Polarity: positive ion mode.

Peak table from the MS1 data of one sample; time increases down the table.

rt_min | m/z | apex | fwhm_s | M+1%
14.07 | 315.917 | 4.1e0 | 5 | -
14.08 | 790.566 | 7.2e0 | 4 | -
14.08 | 641.126 | 6.1e0 | 4 | -
14.09 | 158.967 | 1.3e1 | 4 | -
14.09 | 352.325 | 1.1e1 | 8 | -
14.09 | 155.971 | 8.1e0 | 5 | -
14.09 | 112.973 | 5.5e0 | 4 | -
14.10 | 140.473 | 5.1e0 | 7 | -
14.10 | 243.888 | 4.5e1 | 11 | -
14.10 | 140.998 | 4.4e1 | 7 | -
14.10 | 270.100 | 2.6e1 | 9 | -
14.10 | 448.256 | 2.6e1 | 3 | -
14.10 | 245.891 | 1.7e1 | 2 | -
14.10 | 578.204 | 1.0e1 | 3 | -
14.10 | 153.966 | 1.0e1 | 7 | -
14.11 | 539.197 | 3.2e1 | 4 | -
14.11 | 421.373 | 6.1e0 | 6 | -
14.12 | 154.969 | 1.7e1 | 4 | -
14.12 | 271.098 | 1.4e1 | 4 | -
14.13 | 311.263 | 3.3e1 | 11 | -
14.13 | 100.958 | 9.1e0 | 5 | -
14.13 | 270.596 | 5.1e0 | 5 | -
14.14 | 707.490 | 1.0e1 | 2 | -
14.14 | 552.534 | 9.1e0 | 4 | -
14.14 | 146.985 | 8.1e0 | 7 | -
14.14 | 542.204 | 5.1e0 | 4 | -
14.14 | 536.188 | 5.1e0 | 5 | -
14.15 | 100.013 | 1.9e1 | 15 | -
14.16 | 137.975 | 1.4e1 | 2 | -
14.16 | 641.111 | 6.1e0 | 6 | -
14.16 | 279.237 | 2.2e1 | 5 | -
14.16 | 165.990 | 2.0e1 | 7 | -
14.16 | 102.131 | 8.7e0 | 7 | -
14.18 | 154.990 | 1.3e1 | 5 | -
14.18 | 354.920 | 6.1e0 | 3 | -
14.19 | 399.321 | 1.0e1 | 8 | -
14.20 | 282.913 | 8.2e0 | 5 | -
14.21 | 101.510 | 1.7e1 | 11 | -
14.21 | 101.011 | 1.4e1 | 7 | -
14.21 | 291.611 | 8.1e0 | 5 | -
14.21 | 539.199 | 3.0e1 | 9 | -
14.21 | 101.507 | 1.6e1 | 9 | -
14.22 | 270.096 | 2.1e1 | 6 | -
14.22 | 183.970 | 1.3e1 | 5 | -
14.22 | 467.261 | 7.1e0 | 4 | -
14.23 | 140.998 | 4.4e1 | 12 | -
14.23 | 570.459 | 2.0e1 | 4 | -
14.23 | 505.258 | 1.9e1 | 18 | -
14.23 | 124.965 | 9.1e0 | 5 | -
14.23 | 480.447 | 8.1e0 | 6 | -
14.24 | 271.096 | 1.1e1 | 5 | -
14.25 | 100.016 | 1.8e1 | 8 | -
14.25 | 164.002 | 6.1e0 | 4 | -
14.26 | 244.886 | 1.1e1 | 3 | -
14.26 | 531.405 | 1.1e1 | 4 | -
14.26 | 196.004 | 6.9e0 | 6 | -
14.26 | 111.979 | 6.1e0 | 8 | -
14.26 | 554.423 | 5.1e0 | 7 | -
14.27 | 526.440 | 1.5e1 | 6 | -
14.27 | 110.021 | 2.8e1 | 14 | -
14.27 | 101.071 | 2.2e1 | 8 | -
14.27 | 467.283 | 2.1e1 | 4 | -
14.27 | 377.330 | 7.1e0 | 4 | -
14.28 | 448.257 | 2.6e1 | 12 | -
14.28 | 112.971 | 7.1e0 | 5 | -
14.28 | 179.998 | 6.1e0 | 4 | -
14.29 | 302.983 | 1.6e1 | 3 | -
14.29 | 137.971 | 1.3e1 | 3 | -
14.29 | 616.438 | 1.1e1 | 4 | -
14.29 | 578.552 | 6.8e0 | 3 | -
14.29 | 553.461 | 4.1e0 | 3 | -
14.30 | 564.555 | 1.1e1 | 6 | -
14.30 | 482.409 | 9.1e0 | 3 | -
14.30 | 571.457 | 6.1e0 | 5 | -
14.31 | 144.987 | 2.2e1 | 9 | -
14.32 | 314.279 | 2.4e1 | 7 | -
14.32 | 109.519 | 5.1e0 | 4 | -
14.33 | 466.264 | 2.0e1 | 2 | -
14.33 | 102.084 | 7.1e0 | 5 | -
14.34 | 490.437 | 8.1e0 | 6 | -
14.35 | 110.021 | 3.4e1 | 18 | -
14.35 | 467.276 | 2.3e1 | 5 | -
14.35 | 443.336 | 1.5e1 | 5 | -
14.35 | 111.975 | 5.5e0 | 3 | -
14.35 | 111.624 | 5.1e0 | 6 | -
14.36 | 186.986 | 3.2e1 | 4 | -
14.38 | 291.618 | 1.1e1 | 4 | -
14.38 | 102.131 | 1.1e1 | 6 | -
14.38 | 422.383 | 1.1e1 | 4 | -
14.38 | 562.546 | 7.1e0 | 3 | -
14.38 | 100.013 | 2.4e1 | 6 | -
14.38 | 312.272 | 7.2e0 | 3 | -
14.38 | 109.521 | 6.1e0 | 5 | -
14.38 | 215.894 | 5.1e0 | 5 | -
14.39 | 145.960 | 3.0e1 | 20 | -
14.39 | 154.968 | 1.4e1 | 4 | -
14.39 | 399.310 | 7.1e0 | 4 | -
14.40 | 543.207 | 1.4e1 | 5 | -
14.40 | 540.558 | 1.2e1 | 4 | -
14.40 | 185.987 | 1.2e1 | 5 | -
14.40 | 570.443 | 1.1e1 | 4 | -
14.40 | 291.886 | 9.1e0 | 4 | -
14.40 | 486.288 | 8.1e0 | 7 | -
14.41 | 101.507 | 1.3e1 | 3 | -
14.41 | 522.495 | 5.5e0 | 5 | -
14.42 | 539.201 | 3.5e1 | 14 | -
14.42 | 142.997 | 2.1e1 | 6 | -
14.42 | 313.919 | 1.4e1 | 6 | -
14.42 | 156.995 | 1.2e1 | 6 | -
14.42 | 113.519 | 4.1e0 | 6 | -
14.43 | 117.958 | 9.2e0 | 2 | -
14.43 | 146.985 | 9.1e0 | 4 | -
14.43 | 215.894 | 5.1e0 | 5 | -
14.43 | 311.263 | 2.2e1 | 3 | -
14.43 | 483.275 | 1.1e1 | 4 | -
14.44 | 284.916 | 2.3e1 | 4 | -
14.44 | 245.884 | 2.3e1 | 13 | -
14.44 | 291.609 | 8.9e0 | 4 | -
14.44 | 564.558 | 8.1e0 | 4 | -
14.44 | 618.609 | 8.1e0 | 7 | -
14.44 | 609.589 | 4.8e0 | 6 | -
14.45 | 468.454 | 1.2e1 | 4 | -
14.45 | 481.469 | 9.1e0 | 4 | -
14.45 | 526.540 | 8.1e0 | 5 | -
14.45 | 576.541 | 7.1e0 | 4 | -
14.46 | 114.017 | 1.0e1 | 3 | -
14.47 | 541.210 | 3.7e1 | 11 | -
14.47 | 113.969 | 1.9e1 | 8 | -
14.47 | 147.951 | 5.1e0 | 5 | -
14.48 | 302.984 | 2.3e1 | 3 | -
14.48 | 538.527 | 1.3e1 | 7 | -
14.48 | 256.914 | 9.1e0 | 5 | -
14.49 | 165.993 | 1.9e1 | 13 | -
14.49 | 137.969 | 1.7e1 | 4 | -
14.49 | 286.904 | 1.3e1 | 6 | -
14.49 | 526.438 | 1.1e1 | 5 | -
14.49 | 467.274 | 2.9e1 | 7 | -
14.49 | 113.967 | 1.8e1 | 15 | -
14.49 | 448.266 | 1.5e1 | 4 | -
14.49 | 648.651 | 1.1e1 | 4 | -
14.49 | 619.616 | 6.1e0 | 5 | -
14.50 | 142.989 | 2.7e1 | 3 | -
14.50 | 452.422 | 9.1e0 | 5 | -
14.50 | 548.515 | 8.8e0 | 5 | -
14.51 | 241.893 | 2.8e1 | 8 | -
14.51 | 115.966 | 2.1e1 | 5 | -
14.51 | 338.350 | 1.5e1 | 9 | -
14.51 | 507.476 | 7.1e0 | 5 | -
14.51 | 583.577 | 5.1e0 | 4 | -
14.52 | 466.263 | 2.2e1 | 4 | -
14.52 | 313.915 | 1.3e1 | 6 | -
14.53 | 102.090 | 9.1e0 | 5 | -
14.54 | 467.283 | 2.5e1 | 7 | -
14.54 | 110.521 | 5.1e0 | 11 | -
14.54 | 186.987 | 4.4e1 | 6 | -
14.54 | 492.468 | 1.1e1 | 5 | -
14.54 | 178.995 | 8.1e0 | 11 | -
14.55 | 311.261 | 2.3e1 | 3 | -
14.55 | 290.615 | 1.2e1 | 8 | -
14.56 | 541.201 | 3.0e1 | 7 | -
14.56 | 485.292 | 1.9e1 | 8 | -
14.56 | 480.460 | 1.5e1 | 8 | -
14.56 | 101.972 | 5.1e0 | 4 | -
14.57 | 138.972 | 1.1e1 | 4 | -
14.57 | 508.500 | 1.0e1 | 3 | -
14.57 | 570.472 | 9.1e0 | 5 | -
14.57 | 102.096 | 8.1e0 | 5 | -
14.57 | 523.538 | 6.1e0 | 4 | -
14.57 | 102.509 | 5.1e0 | 4 | -
14.58 | 505.261 | 2.1e1 | 6 | -
14.58 | 634.643 | 1.3e1 | 8 | -
14.58 | 101.008 | 1.1e1 | 6 | -
14.59 | 448.258 | 1.8e1 | 7 | -
14.60 | 443.340 | 5.1e0 | 4 | -
14.60 | 604.586 | 1.3e1 | 3 | -
14.61 | 245.883 | 2.6e1 | 5 | -
14.61 | 100.011 | 1.6e1 | 10 | -
14.61 | 454.423 | 7.1e0 | 4 | -
14.62 | 311.266 | 2.2e1 | 4 | -
14.62 | 304.983 | 6.1e0 | 4 | -
14.62 | 505.454 | 6.1e0 | 3 | -
14.63 | 141.958 | 2.9e1 | 3 | -
14.63 | 539.187 | 2.0e1 | 4 | -
14.63 | 464.421 | 1.3e1 | 2 | -
14.63 | 100.962 | 1.2e1 | 5 | -
14.63 | 109.520 | 5.1e0 | 9 | -
14.64 | 506.472 | 2.2e1 | 6 | -
14.64 | 100.016 | 1.9e1 | 8 | -
14.64 | 436.379 | 9.1e0 | 4 | -
14.65 | 352.329 | 7.1e0 | 5 | -
14.65 | 314.280 | 2.3e1 | 8 | -
14.65 | 564.547 | 1.6e1 | 4 | -
14.65 | 636.642 | 9.1e0 | 5 | -
14.65 | 644.616 | 8.1e0 | 4 | -
14.65 | 101.968 | 6.1e0 | 4 | -
14.65 | 689.118 | 6.1e0 | 5 | -
14.65 | 702.681 | 6.1e0 | 4 | -
14.66 | 654.338 | 3.3e1 | 5 | -
14.66 | 508.478 | 1.4e1 | 4 | -
14.66 | 660.646 | 1.1e1 | 5 | -
14.66 | 103.960 | 5.1e0 | 4 | -
14.67 | 659.295 | 1.8e1 | 4 | -
14.67 | 492.467 | 1.8e1 | 6 | -
14.67 | 117.965 | 1.2e1 | 5 | -
14.67 | 110.521 | 8.3e0 | 4 | -
14.67 | 470.466 | 7.1e0 | 5 | -
14.67 | 388.646 | 5.1e0 | 5 | -
14.68 | 313.915 | 1.4e1 | 6 | -
14.68 | 540.552 | 1.2e1 | 11 | -
14.68 | 510.505 | 1.0e1 | 4 | -
14.68 | 101.012 | 8.1e0 | 5 | -
14.68 | 114.014 | 8.1e0 | 4 | -
14.68 | 642.580 | 7.1e0 | 5 | -
14.68 | 187.987 | 5.6e0 | 5 | -
14.69 | 186.990 | 3.6e1 | 7 | -
14.69 | 224.994 | 1.3e1 | 4 | -
14.69 | 102.094 | 1.0e1 | 3 | -
14.70 | 338.353 | 1.4e1 | 9 | -
14.70 | 147.949 | 5.1e0 | 4 | -
14.70 | 609.615 | 5.1e0 | 6 | -
14.71 | 145.962 | 2.6e1 | 6 | -
14.71 | 604.566 | 1.1e1 | 5 | -
14.71 | 624.637 | 9.1e0 | 4 | -
14.71 | 487.364 | 6.1e0 | 4 | -
14.71 | 137.970 | 1.6e1 | 3 | -
14.71 | 522.504 | 1.6e1 | 3 | -
14.71 | 564.551 | 1.3e1 | 3 | -
14.71 | 311.259 | 8.1e0 | 4 | -
14.71 | 449.254 | 7.1e0 | 6 | -
14.71 | 458.475 | 7.1e0 | 4 | -
14.71 | 182.188 | 6.1e0 | 6 | -
14.72 | 538.544 | 1.4e1 | 4 | -
14.72 | 562.522 | 1.4e1 | 4 | -
14.72 | 558.512 | 8.1e0 | 5 | -
14.73 | 256.923 | 1.5e1 | 4 | -
14.74 | 592.586 | 1.6e1 | 10 | -
14.74 | 511.504 | 8.1e0 | 4 | -
14.74 | 171.149 | 6.1e0 | 6 | -
14.75 | 480.461 | 1.8e1 | 6 | -
14.75 | 580.584 | 1.7e1 | 3 | -
14.75 | 467.283 | 1.5e1 | 3 | -
14.75 | 101.009 | 1.0e1 | 5 | -
14.75 | 239.900 | 5.1e0 | 6 | -
14.76 | 138.978 | 1.3e1 | 3 | -
14.76 | 526.452 | 1.2e1 | 3 | -
14.76 | 625.663 | 7.1e0 | 2 | -
14.76 | 525.526 | 9.1e0 | 6 | -
14.76 | 635.615 | 9.1e0 | 4 | -
14.77 | 224.989 | 1.0e1 | 4 | -
14.78 | 454.433 | 1.2e1 | 3 | -
14.78 | 563.545 | 1.1e1 | 3 | -
14.78 | 102.133 | 9.5e0 | 4 | -
14.78 | 542.439 | 4.8e0 | 3 | -
14.79 | 554.567 | 1.5e1 | 5 | -
14.79 | 621.613 | 1.1e1 | 7 | -
14.79 | 167.986 | 8.1e0 | 5 | -
14.79 | 596.522 | 5.1e0 | 3 | -
14.80 | 100.013 | 2.4e1 | 6 | -
14.80 | 520.492 | 2.1e1 | 2 | -
14.80 | 552.551 | 2.1e1 | 8 | -
14.80 | 526.537 | 1.6e1 | 5 | -
14.80 | 516.468 | 7.1e0 | 5 | -
14.81 | 538.540 | 1.8e1 | 7 | -
14.81 | 564.564 | 1.7e1 | 5 | 53
14.81 | 507.482 | 1.0e1 | 4 | -
14.81 | 542.547 | 8.7e0 | 3 | -
14.82 | 536.514 | 2.6e1 | 7 | -
14.82 | 524.522 | 1.9e1 | 5 | -
14.82 | 578.571 | 1.7e1 | 4 | -
14.82 | 596.613 | 1.7e1 | 4 | -
14.82 | 156.989 | 8.1e0 | 4 | -
14.82 | 716.171 | 6.1e0 | 5 | -
14.82 | 165.990 | 2.3e1 | 9 | -
14.82 | 465.256 | 1.7e1 | 3 | -
14.82 | 656.595 | 8.1e0 | 5 | -
14.82 | 631.606 | 6.1e0 | 4 | -
14.83 | 549.506 | 1.1e1 | 5 | -
14.83 | 639.168 | 1.0e1 | 5 | -
14.84 | 637.309 | 2.9e1 | 4 | -
14.84 | 144.990 | 2.7e1 | 5 | -
14.84 | 534.521 | 2.5e1 | 4 | -
14.84 | 580.584 | 2.1e1 | 4 | -
14.84 | 560.525 | 1.6e1 | 4 | -
14.84 | 485.486 | 7.1e0 | 4 | -
14.85 | 163.992 | 8.1e0 | 7 | -
14.86 | 284.920 | 4.1e1 | 10 | -
14.86 | 566.576 | 2.2e1 | 4 | -
14.86 | 285.917 | 1.0e1 | 5 | -
14.87 | 466.431 | 1.2e1 | 5 | -
14.87 | 561.536 | 8.1e0 | 4 | -
14.87 | 494.485 | 2.5e1 | 7 | -
14.87 | 467.281 | 1.5e1 | 5 | -
14.87 | 676.658 | 1.0e1 | 3 | -
14.88 | 526.544 | 1.5e1 | 3 | -
14.88 | 690.690 | 9.1e0 | 4 | -
14.88 | 391.291 | 7.1e0 | 3 | -
14.89 | 550.535 | 2.3e1 | 4 | -
14.89 | 568.580 | 2.2e1 | 4 | -
14.89 | 554.554 | 1.9e1 | 3 | -
14.89 | 201.004 | 8.1e0 | 5 | -
14.90 | 594.594 | 1.9e1 | 5 | -
14.90 | 715.198 | 1.5e1 | 3 | -
14.90 | 542.571 | 8.1e0 | 9 | -
14.91 | 564.551 | 1.9e1 | 5 | -
14.91 | 101.966 | 7.1e0 | 3 | -
14.92 | 632.606 | 1.8e1 | 4 | -
14.93 | 646.620 | 2.3e1 | 3 | -
14.93 | 634.631 | 2.0e1 | 4 | -
14.93 | 113.516 | 1.0e1 | 3 | -
14.93 | 453.786 | 2.6e1 | 7 | -
14.94 | 520.488 | 2.8e1 | 6 | -
14.94 | 482.472 | 2.5e1 | 8 | -
14.94 | 620.617 | 2.2e1 | 4 | -
14.94 | 509.500 | 2.1e1 | 3 | -
14.94 | 560.523 | 1.9e1 | 7 | -
14.94 | 125.974 | 1.7e1 | 8 | -
14.94 | 354.928 | 1.2e1 | 4 | -
14.94 | 621.632 | 1.0e1 | 5 | -
14.95 | 113.971 | 3.5e1 | 4 | -
14.95 | 652.676 | 1.5e1 | 3 | -
14.95 | 103.958 | 1.3e1 | 3 | -
14.96 | 504.455 | 1.2e1 | 8 | -
14.97 | 540.555 | 2.4e1 | 3 | -
14.97 | 548.525 | 2.0e1 | 7 | -
14.97 | 146.985 | 1.7e1 | 8 | -
14.97 | 178.995 | 1.3e1 | 9 | -
14.97 | 684.646 | 9.1e0 | 4 | -
14.97 | 300.907 | 9.1e0 | 4 | -
14.97 | 100.088 | 5.1e0 | 6 | -
14.98 | 167.992 | 1.9e1 | 5 | -
14.98 | 480.447 | 1.8e1 | 9 | -
14.98 | 670.629 | 1.1e1 | 4 | -
14.98 | 444.475 | 5.1e0 | 4 | -
14.98 | 115.967 | 4.4e1 | 13 | -
14.98 | 313.918 | 3.5e1 | 5 | -
14.98 | 518.475 | 2.1e1 | 12 | -
14.98 | 624.638 | 2.0e1 | 5 | -
14.98 | 156.994 | 1.7e1 | 6 | -
14.98 | 637.649 | 1.4e1 | 10 | -
14.98 | 580.211 | 1.0e1 | 4 | -
14.98 | 660.640 | 9.1e0 | 4 | -
14.98 | 639.144 | 8.4e0 | 7 | -
14.99 | 644.609 | 1.3e1 | 4 | -
14.99 | 485.500 | 8.7e0 | 7 | -
14.99 | 102.089 | 8.1e0 | 4 | -
15.00 | 522.509 | 2.9e1 | 10 | -
15.00 | 114.019 | 2.1e1 | 5 | -
15.00 | 110.522 | 8.2e0 | 10 | -
15.00 | 702.719 | 7.1e0 | 4 | -
15.01 | 102.130 | 2.3e1 | 12 | -
15.01 | 117.962 | 2.1e1 | 5 | -
15.01 | 567.563 | 1.4e1 | 6 | -
15.02 | 508.490 | 3.2e1 | 16 | -
15.02 | 606.597 | 2.7e1 | 10 | -
15.02 | 546.514 | 2.7e1 | 3 | -
15.02 | 456.465 | 1.0e1 | 5 | -
15.03 | 580.578 | 2.1e1 | 4 | -
15.03 | 506.473 | 2.0e1 | 5 | -
15.03 | 490.461 | 6.1e0 | 3 | -
15.03 | 126.962 | 5.1e0 | 4 | -
15.04 | 142.995 | 3.5e1 | 5 | -
15.04 | 552.544 | 2.9e1 | 8 | -
15.04 | 646.616 | 1.8e1 | 7 | -
15.04 | 271.249 | 1.2e1 | 3 | -
15.04 | 291.899 | 7.1e0 | 8 | -
15.04 | 110.914 | 6.1e0 | 3 | -
15.04 | 284.915 | 4.5e1 | 18 | -
15.04 | 548.516 | 2.8e1 | 5 | -
15.04 | 507.275 | 2.4e1 | 6 | -
15.04 | 244.889 | 2.3e1 | 9 | -
15.04 | 715.178 | 1.7e1 | 5 | -
15.04 | 185.993 | 1.5e1 | 5 | -
15.04 | 314.909 | 1.3e1 | 5 | -
15.04 | 111.740 | 5.1e0 | 4 | -
15.05 | 520.475 | 2.7e1 | 5 | -
15.05 | 636.648 | 2.3e1 | 11 | -
15.05 | 113.520 | 1.2e1 | 6 | -
15.05 | 647.627 | 1.2e1 | 5 | -
15.05 | 486.528 | 6.1e0 | 4 | -
15.06 | 154.971 | 2.0e1 | 6 | -
15.06 | 638.662 | 2.0e1 | 5 | -
15.07 | 560.522 | 2.2e1 | 5 | -
15.07 | 642.592 | 1.5e1 | 5 | -
15.07 | 584.614 | 8.1e0 | 5 | -
15.07 | 457.344 | 7.1e0 | 4 | -
15.08 | 496.491 | 3.0e1 | 11 | -
15.08 | 608.606 | 2.5e1 | 5 | -
15.08 | 338.349 | 2.0e1 | 12 | -
15.08 | 156.997 | 1.9e1 | 8 | -
15.08 | 509.486 | 1.3e1 | 7 | -
15.08 | 304.908 | 9.1e0 | 5 | -
15.09 | 510.506 | 3.6e1 | 6 | -
15.09 | 562.540 | 2.6e1 | 3 | -
15.09 | 178.993 | 1.9e1 | 4 | -
15.09 | 483.477 | 9.1e0 | 6 | -
15.09 | 568.583 | 2.9e1 | 7 | -
15.09 | 622.646 | 2.3e1 | 4 | -
15.09 | 648.659 | 2.3e1 | 4 | -
15.09 | 652.684 | 1.1e1 | 4 | -
15.10 | 165.995 | 4.4e1 | 15 | -
